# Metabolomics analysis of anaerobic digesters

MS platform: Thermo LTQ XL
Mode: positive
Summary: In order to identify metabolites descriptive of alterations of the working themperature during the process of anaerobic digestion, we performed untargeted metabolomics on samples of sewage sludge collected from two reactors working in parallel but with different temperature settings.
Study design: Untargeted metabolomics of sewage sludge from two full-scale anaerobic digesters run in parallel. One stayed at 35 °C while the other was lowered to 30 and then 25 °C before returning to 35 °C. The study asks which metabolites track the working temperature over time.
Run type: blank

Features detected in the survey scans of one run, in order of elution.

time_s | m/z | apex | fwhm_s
330 | 100.112 | 7.6e3 | 36
330 | 556.440 | 7.0e3 | 20
332 | 288.117 | 1.2e4 | 19
332 | 112.050 | 7.7e3 | 10
332 | 143.081 | 6.2e3 | 7
334 | 144.981 | 2.7e4 | 76
334 | 570.456 | 7.6e3 | 20
335 | 164.110 | 3.1e5 | 4
335 | 114.091 | 2.0e4 | 30
335 | 382.027 | 6.7e3 | 26
336 | 89.079 | 9.8e3 | 29
336 | 122.096 | 7.0e3 | 25
338 | 286.098 | 7.2e3 | 18
339 | 131.081 | 1.3e4 | 15
339 | 124.087 | 9.2e3 | 12
339 | 199.188 | 6.5e3 | 24
341 | 182.948 | 3.0e4 | 20
341 | 105.042 | 2.2e4 | 7
341 | 168.933 | 1.2e4 | 11
341 | 168.068 | 8.2e3 | 34
341 | 123.940 | 6.5e3 | 58
342 | 112.895 | 2.1e4 | 20
342 | 325.072 | 1.5e4 | 29
342 | 244.190 | 5.8e3 | 17
343 | 100.112 | 6.8e3 | 11
343 | 210.079 | 6.6e3 | 59
344 | 105.042 | 3.7e4 | 9
344 | 268.097 | 2.0e4 | 6
344 | 288.117 | 1.5e4 | 16
344 | 120.966 | 8.3e3 | 5
344 | 82.052 | 7.3e3 | 13
344 | 67.029 | 6.8e3 | 5
344 | 95.024 | 6.4e3 | 30
344 | 377.325 | 6.0e3 | 6
344 | 208.897 | 5.5e3 | 16
344 | 503.377 | 4.9e3 | 9
345 | 60.044 | 3.3e5 | 6
345 | 118.086 | 2.4e4 | 15
345 | 391.284 | 1.1e4 | 119
345 | 328.320 | 8.7e3 | 29
345 | 459.350 | 6.7e3 | 45
345 | 303.308 | 5.5e3 | 20
345 | 437.007 | 5.0e3 | 14
346 | 286.122 | 2.0e4 | 16
346 | 269.100 | 9.7e3 | 9
346 | 286.095 | 7.9e3 | 7
346 | 125.070 | 5.9e3 | 24
346 | 194.496 | 5.4e3 | 5
348 | 114.893 | 5.5e3 | 16
350 | 83.060 | 3.7e4 | 49
352 | 152.959 | 1.2e4 | 26
353 | 268.097 | 2.6e4 | 6
354 | 164.106 | 5.5e3 | 11
354 | 288.117 | 1.9e4 | 9
354 | 408.367 | 5.5e3 | 7
355 | 88.075 | 3.5e5 | 4
355 | 268.097 | 1.5e4 | 12
355 | 136.061 | 1.2e4 | 19
355 | 239.106 | 5.9e3 | 15
356 | 394.352 | 7.6e3 | 24
356 | 554.209 | 7.2e3 | 14
357 | 286.108 | 3.2e4 | 16
357 | 79.988 | 1.5e4 | 6
357 | 172.133 | 6.1e3 | 15
358 | 286.106 | 2.5e4 | 32
358 | 286.128 | 1.1e4 | 29
358 | 113.045 | 7.3e3 | 30
359 | 435.250 | 7.7e3 | 21
359 | 194.495 | 5.1e3 | 6
360 | 228.195 | 1.1e4 | 22
360 | 397.294 | 9.7e3 | 17
360 | 189.052 | 6.3e3 | 11
360 | 122.096 | 5.6e3 | 34
361 | 88.075 | 3.6e5 | 8
361 | 81.987 | 7.1e4 | 53
361 | 268.097 | 3.6e4 | 5
361 | 105.042 | 2.7e4 | 19
361 | 198.922 | 1.1e4 | 18
361 | 80.947 | 1.0e4 | 8
361 | 125.070 | 5.0e3 | 27
362 | 286.120 | 2.5e4 | 41
362 | 571.219 | 1.8e4 | 29
362 | 364.091 | 1.6e4 | 34
362 | 267.171 | 8.3e3 | 35
362 | 114.893 | 8.2e3 | 7
362 | 289.112 | 8.1e3 | 37
363 | 288.109 | 1.1e5 | 58
363 | 330.336 | 1.5e4 | 35
363 | 286.102 | 1.1e4 | 16
363 | 309.098 | 1.1e4 | 36
363 | 286.099 | 9.0e3 | 18
363 | 95.060 | 5.8e3 | 14
364 | 326.066 | 2.1e4 | 21
364 | 60.063 | 9.6e3 | 24
364 | 284.221 | 8.2e3 | 26
365 | 268.103 | 2.2e4 | 43
366 | 88.075 | 3.5e5 | 12
366 | 165.109 | 2.1e4 | 15
366 | 408.368 | 7.5e3 | 24
366 | 384.025 | 6.4e3 | 17
